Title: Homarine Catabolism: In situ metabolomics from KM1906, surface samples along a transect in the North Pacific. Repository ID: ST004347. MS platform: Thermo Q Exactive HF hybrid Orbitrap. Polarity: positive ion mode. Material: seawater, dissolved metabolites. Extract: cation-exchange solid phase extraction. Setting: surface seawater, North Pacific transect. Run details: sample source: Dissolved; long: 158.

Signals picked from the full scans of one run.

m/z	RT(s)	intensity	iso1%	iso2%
117.066	702	2.8e4	-	-
150.014	704	8.3e4	-	-
171.102	704	1.7e4	-	-
124.041	704	1.6e4	-	-
107.061	704	1.4e4	-	-
102.034	705	1.7e4	-	-
253.946	705	1.7e4	-	-
88.040	706	1.7e4	-	-
101.080	706	1.7e4	-	-
112.095	709	1.5e4	-	-
208.128	710	2.3e4	-	-
60.045	711	7.2e4	-	-
60.058	711	4.6e4	-	-
120.003	711	2.6e4	-	-
124.041	711	2.2e4	-	-
166.065	711	1.6e4	-	-
230.175	712	1.4e4	-	-
360.150	713	2.3e4	-	-
218.045	714	1.7e4	-	-
109.076	714	1.6e4	-	-
125.082	716	1.5e4	-	-
80.948	717	1.8e4	-	-
84.045	718	1.9e4	-	-
148.061	718	6.3e4	-	-
130.050	718	2.0e4	-	-
124.041	718	1.9e4	-	-
227.307	718	1.8e4	-	-
219.936	718	1.6e4	-	-
547.916	718	1.5e4	-	-
139.050	719	1.6e4	-	-
294.973	721	5.0e4	-	-
315.921	721	4.0e4	-	-
316.955	721	2.7e4	-	-
195.122	721	1.8e4	-	-
476.891	721	1.5e4	-	-
398.914	722	2.2e4	-	-
106.972	722	1.8e4	-	-
413.872	722	1.6e4	-	-
261.952	722	1.6e4	-	-
204.054	722	1.5e4	-	-
375.887	723	2.5e4	-	-
473.898	723	2.0e4	-	-
333.056	723	1.7e4	-	-
314.147	723	1.5e4	-	-
358.877	724	2.7e4	-	-
315.947	724	2.5e4	-	-
215.164	724	1.5e4	-	-
176.103	725	7.2e4	-	-
280.900	725	3.6e4	-	-
183.975	725	1.7e4	-	-
285.120	725	1.6e4	-	-
195.088	725	1.6e4	-	-
198.085	726	4.8e4	-	-
220.925	726	2.5e4	-	-
380.859	726	2.3e4	-	-
318.896	726	2.3e4	-	-
304.900	726	2.0e4	-	-
294.877	726	1.8e4	-	-
144.081	726	1.5e4	-	-
60.045	727	6.6e4	-	-
275.928	727	5.6e4	-	-
438.830	727	3.3e4	-	-
151.097	727	1.8e4	-	-
360.324	727	1.5e4	-	-
159.077	728	4.5e4	-	-
142.948	729	2.2e4	-	-
301.885	729	1.5e4	-	-
356.280	729	1.5e4	-	-
478.866	730	6.8e4	34	-
322.910	730	5.1e4	-	-
210.040	730	2.9e4	-	-
278.995	730	2.6e4	-	-
322.867	730	2.5e4	-	-
460.855	730	1.8e4	-	-
219.936	730	1.7e4	-	-
357.099	730	1.6e4	-	-
382.877	731	4.7e4	-	-
134.045	731	4.2e4	-	-
274.894	731	3.1e4	-	-
178.009	731	2.7e4	-	-
300.977	731	2.2e4	-	-
127.087	731	1.6e4	-	-
358.201	731	1.6e4	-	-
172.097	731	1.5e4	-	-
482.837	731	1.5e4	-	-
268.893	732	3.4e4	-	-
374.853	732	2.1e4	-	-
360.852	732	2.0e4	-	-
452.881	732	2.0e4	-	-
296.918	732	1.5e4	-	-
234.918	733	7.4e4	-	-
115.087	733	1.6e4	-	-
369.135	733	1.6e4	-	-
120.973	733	1.5e4	-	-
353.906	733	3.6e4	-	-
314.887	733	1.9e4	-	-
457.880	733	1.8e4	-	-
353.267	733	1.6e4	-	-
209.154	734	1.6e4	-	-
105.070	734	1.6e4	-	-
396.395	734	1.6e4	-	-
198.950	734	1.5e4	-	-
202.922	735	8.7e4	-	-
144.928	735	8.6e4	-	-
240.919	735	6.7e4	-	-
203.956	735	5.3e4	-	-
136.950	735	2.8e4	-	-
422.870	735	2.4e4	-	-
299.943	735	2.1e4	-	-
334.090	735	1.9e4	-	-
456.883	735	1.8e4	-	-
360.181	735	1.8e4	-	-
129.957	735	1.6e4	-	-
274.910	736	2.2e4	-	-
168.946	737	8.3e4	-	-
202.144	737	1.7e4	-	-
381.298	737	1.6e4	-	-
143.011	738	1.9e4	-	-
128.082	738	1.7e4	-	-
124.041	739	1.9e4	-	-
164.981	740	1.6e4	-	-
329.280	741	1.6e4	-	-
77.039	742	3.2e4	-	-
117.103	742	1.6e4	-	-
179.064	742	1.6e4	-	-
418.160	743	2.1e4	-	-
435.105	743	1.9e4	-	-
136.062	743	1.6e4	-	-
340.349	743	1.5e4	-	-
483.111	744	7.6e4	-	-
211.042	744	3.3e4	-	-
477.105	744	2.4e4	-	-
629.093	744	2.1e4	-	-
140.126	744	2.0e4	-	-
755.044	744	1.7e4	-	-
815.284	744	1.7e4	-	-
459.095	744	1.5e4	-	-
116.053	745	1.6e4	-	-
60.058	746	5.0e4	-	-
241.059	746	1.4e4	-	-
434.138	747	7.3e4	-	-
726.348	747	4.5e4	-	-
433.104	747	4.3e4	-	-
462.124	747	4.0e4	-	-
398.125	747	3.1e4	-	-
460.125	747	2.6e4	-	-
92.071	747	2.2e4	-	-
495.116	747	1.8e4	-	-
211.097	747	1.8e4	-	-
212.212	747	1.7e4	-	-
169.086	747	1.5e4	-	-
139.075	747	1.5e4	-	-
588.234	747	6.7e4	-	-
515.163	747	4.1e4	-	-
545.111	747	2.6e4	-	-
455.124	747	2.3e4	-	-
202.033	748	3.1e4	-	-
101.080	748	1.8e4	-	-
228.998	749	5.9e4	-	-
543.162	749	5.7e4	-	-
337.153	749	4.4e4	-	-
375.139	749	4.3e4	-	-
730.299	749	4.0e4	-	-
374.195	749	3.9e4	-	-
224.014	749	2.8e4	-	-
520.176	749	2.7e4	-	-
392.117	749	2.1e4	-	-
355.021	749	1.7e4	-	-
315.301	749	1.6e4	-	-
208.050	749	1.6e4	-	-
272.143	749	1.5e4	-	-
125.071	750	8.7e4	-	-
243.059	750	5.6e4	-	-
400.222	750	4.5e4	-	-
333.039	750	3.6e4	-	-
260.056	750	3.5e4	-	-
649.109	750	2.9e4	-	-
89.042	750	2.6e4	-	-
537.146	750	2.2e4	-	-
140.037	750	1.8e4	-	-
161.129	750	1.8e4	-	-
162.998	751	1.8e4	-	-
109.065	751	1.7e4	-	-
102.046	751	1.5e4	-	-
60.058	752	4.7e4	-	-
311.057	752	4.5e4	-	-
202.180	752	2.1e4	-	-
233.123	752	1.6e4	-	-
549.170	753	8.9e4	-	-
571.152	753	7.3e4	-	-
544.214	753	4.4e4	-	-
265.041	753	3.2e4	-	-
227.308	753	1.9e4	-	-
570.147	753	1.9e4	-	-
264.007	754	3.3e4	-	-
226.047	754	2.6e4	-	-
195.088	754	1.7e4	-	-
593.133	756	2.6e4	-	-
242.025	756	1.7e4	-	-
361.028	757	2.1e4	-	-
